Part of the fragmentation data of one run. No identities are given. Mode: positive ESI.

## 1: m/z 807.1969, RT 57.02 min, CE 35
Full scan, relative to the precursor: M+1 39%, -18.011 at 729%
m/z|intensidade
271.153|49
300.959|35
395.029|42
519.026|42
523.297|18
541.809|46
549.275|34
581.428|100
614.703|30
625.161|27
685.107|22
745.286|32
753.381|40
788.475|80

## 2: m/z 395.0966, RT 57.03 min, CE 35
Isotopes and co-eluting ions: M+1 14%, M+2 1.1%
m/z|intensidade
118.986|5
127.015|3
146.947|100
165.054|5
231.013|9
291.089|11
377.017|11

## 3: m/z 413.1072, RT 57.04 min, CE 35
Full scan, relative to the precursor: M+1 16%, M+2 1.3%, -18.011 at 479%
m/z|intensidade
158.976|21
161.114|35
214.881|22
237.949|45
251.217|20
252.277|18
260.031|20
268.158|18
313.262|35
377.301|52
382.294|18
395.075|100
395.739|18
396.487|21

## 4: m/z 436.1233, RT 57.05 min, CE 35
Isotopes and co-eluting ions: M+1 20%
m/z|intensidade
146.984|100
227.015|16
272.134|42
280.123|7
290.156|79
295.994|6
332.173|6
335.062|19
350.274|7
353.055|14
358.973|7
374.213|13
400.042|25
418.053|96

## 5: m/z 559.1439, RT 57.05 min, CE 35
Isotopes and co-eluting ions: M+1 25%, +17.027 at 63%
m/z|intensidade
355.024|3
415.727|3
438.214|4
480.177|100
481.703|2
543.468|3

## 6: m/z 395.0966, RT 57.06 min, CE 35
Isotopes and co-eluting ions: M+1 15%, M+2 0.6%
m/z|intensidade
119.022|4
126.965|3
146.963|100
164.958|4
212.995|2
230.969|9
291.187|14
377.116|12

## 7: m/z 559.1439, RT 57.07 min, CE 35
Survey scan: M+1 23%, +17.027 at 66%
m/z|intensidade
188.045|26
302.143|46
343.407|19
368.256|77
376.974|31
379.030|19
395.255|28
437.490|57
468.282|50
502.048|21
540.317|100
540.969|30

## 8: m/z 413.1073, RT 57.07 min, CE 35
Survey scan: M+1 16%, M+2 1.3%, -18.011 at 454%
m/z|intensidade
162.914|16
205.883|19
241.090|16
250.279|13
272.100|21
301.110|24
340.199|17
368.383|17
377.315|13
379.411|18
395.158|63
396.194|100
396.795|23
398.036|20

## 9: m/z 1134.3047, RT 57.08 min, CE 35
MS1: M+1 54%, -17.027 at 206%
m/z|intensidade
541.784|51
846.425|41
1092.036|100

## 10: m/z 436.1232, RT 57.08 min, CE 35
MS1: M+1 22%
m/z|intensidade
147.012|96
227.029|14
255.054|9
272.135|41
280.155|7
290.095|85
296.043|6
314.063|6
335.182|22
353.091|13
359.081|7
374.186|10
400.108|24
418.148|100

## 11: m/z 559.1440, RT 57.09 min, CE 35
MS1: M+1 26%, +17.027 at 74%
m/z|intensidade
194.234|28
384.268|49
395.329|65
405.386|32
414.021|49
455.219|42
467.414|56
522.231|20
540.560|100
541.190|27

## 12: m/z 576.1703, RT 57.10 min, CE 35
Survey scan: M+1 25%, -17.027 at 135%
m/z|intensidade
255.041|4
359.041|4
395.232|100
541.153|3
557.403|4
558.113|5
558.770|6

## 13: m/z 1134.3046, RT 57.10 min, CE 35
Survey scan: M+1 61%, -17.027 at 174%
m/z|intensidade
856.647|100
972.108|34

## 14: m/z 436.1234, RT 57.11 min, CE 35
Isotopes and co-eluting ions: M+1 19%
m/z|intensidade
147.053|100
227.037|13
254.980|9
272.014|41
280.030|9
290.059|91
296.056|7
314.092|7
335.062|24
353.006|12
358.998|7
374.151|10
400.045|23
418.053|99

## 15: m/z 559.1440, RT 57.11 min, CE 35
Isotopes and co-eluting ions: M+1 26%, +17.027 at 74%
m/z|intensidade
415.777|3
480.273|100
481.116|7
523.854|2

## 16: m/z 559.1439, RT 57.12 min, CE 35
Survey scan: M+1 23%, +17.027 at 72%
m/z|intensidade
291.223|37
393.103|52
395.228|35
434.968|70
446.184|78
511.466|68
531.292|63
541.216|100

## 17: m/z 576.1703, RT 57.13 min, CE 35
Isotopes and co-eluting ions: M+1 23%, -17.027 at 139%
m/z|intensidade
255.118|3
359.022|3
394.428|18
395.044|100
557.266|3
558.169|8
558.861|4

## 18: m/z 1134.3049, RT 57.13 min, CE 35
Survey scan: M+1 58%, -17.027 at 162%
m/z|intensidade
807.015|100

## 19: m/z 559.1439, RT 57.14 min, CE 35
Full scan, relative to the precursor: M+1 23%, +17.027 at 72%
m/z|intensidade
415.869|4
480.264|100
480.957|6
543.109|3

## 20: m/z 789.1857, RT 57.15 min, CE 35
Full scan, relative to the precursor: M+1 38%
m/z|intensidade
273.259|41
290.962|22
395.053|31
395.971|52
397.137|56
427.480|27
542.027|41
543.364|26
703.584|25
706.201|24
729.266|21
747.184|35
755.239|100
773.441|22

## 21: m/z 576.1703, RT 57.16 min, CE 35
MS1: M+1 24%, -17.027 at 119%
m/z|intensidade
255.073|3
358.963|4
394.453|16
395.057|100
557.548|5
558.561|9

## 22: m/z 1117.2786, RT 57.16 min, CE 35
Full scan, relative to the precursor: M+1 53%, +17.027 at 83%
m/z|intensidade
341.279|13
433.149|23
462.933|13
599.146|88
617.139|100
775.409|30
955.509|25

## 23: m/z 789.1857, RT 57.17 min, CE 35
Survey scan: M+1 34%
m/z|intensidade
231.039|15
255.101|9
273.116|9
377.109|15
395.160|100
425.165|20
541.037|19
607.099|35
625.077|21
685.220|20
727.169|30
753.050|54
770.582|9
771.198|17

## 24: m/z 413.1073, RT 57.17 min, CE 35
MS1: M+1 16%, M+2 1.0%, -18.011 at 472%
m/z|intensidade
394.373|6
395.078|100

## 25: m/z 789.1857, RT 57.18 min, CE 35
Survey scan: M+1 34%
m/z|intensidade
377.148|31
378.352|20
395.227|100
396.064|64
397.262|63
518.888|16
627.230|17
687.379|27
704.992|30
729.523|21
746.633|42
747.326|28
755.098|61
773.271|22

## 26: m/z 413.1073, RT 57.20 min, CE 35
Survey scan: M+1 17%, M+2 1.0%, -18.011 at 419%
m/z|intensidade
146.950|2
395.028|100

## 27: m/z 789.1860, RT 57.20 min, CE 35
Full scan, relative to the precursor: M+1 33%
m/z|intensidade
231.021|15
255.168|11
273.061|10
320.926|8
377.106|17
395.029|100
425.067|28
541.015|22
607.268|27
625.110|25
685.163|24
727.020|35
753.019|56
770.957|33

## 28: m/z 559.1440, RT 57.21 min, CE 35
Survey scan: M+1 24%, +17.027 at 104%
m/z|intensidade
265.275|38
271.159|48
292.951|25
377.685|57
378.351|23
392.413|32
395.340|53
396.223|35
432.151|38
455.954|84
497.795|37
541.169|49
541.846|57
542.483|100

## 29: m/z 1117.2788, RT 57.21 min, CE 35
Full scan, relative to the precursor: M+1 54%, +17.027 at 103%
m/z|intensidade
556.287|32
585.422|51
599.750|49
617.165|84
618.359|100
818.232|40
1010.174|79
1074.551|16

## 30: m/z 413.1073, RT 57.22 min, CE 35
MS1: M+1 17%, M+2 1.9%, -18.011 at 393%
m/z|intensidade
131.110|15
171.046|11
180.927|5
199.231|6
215.152|9
237.110|6
338.802|16
370.455|23
371.282|19
383.372|11
385.305|29
394.357|69
395.189|100
398.155|6

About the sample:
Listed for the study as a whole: Petroselinum crispum, blank sample
Acquired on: LTQ-FT (Thermo Fisher Scientific)
This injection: cultivar: Paramount; tissue: shoot; organism: Petroselinum crispum
Study: LC-MS analysis of parsley
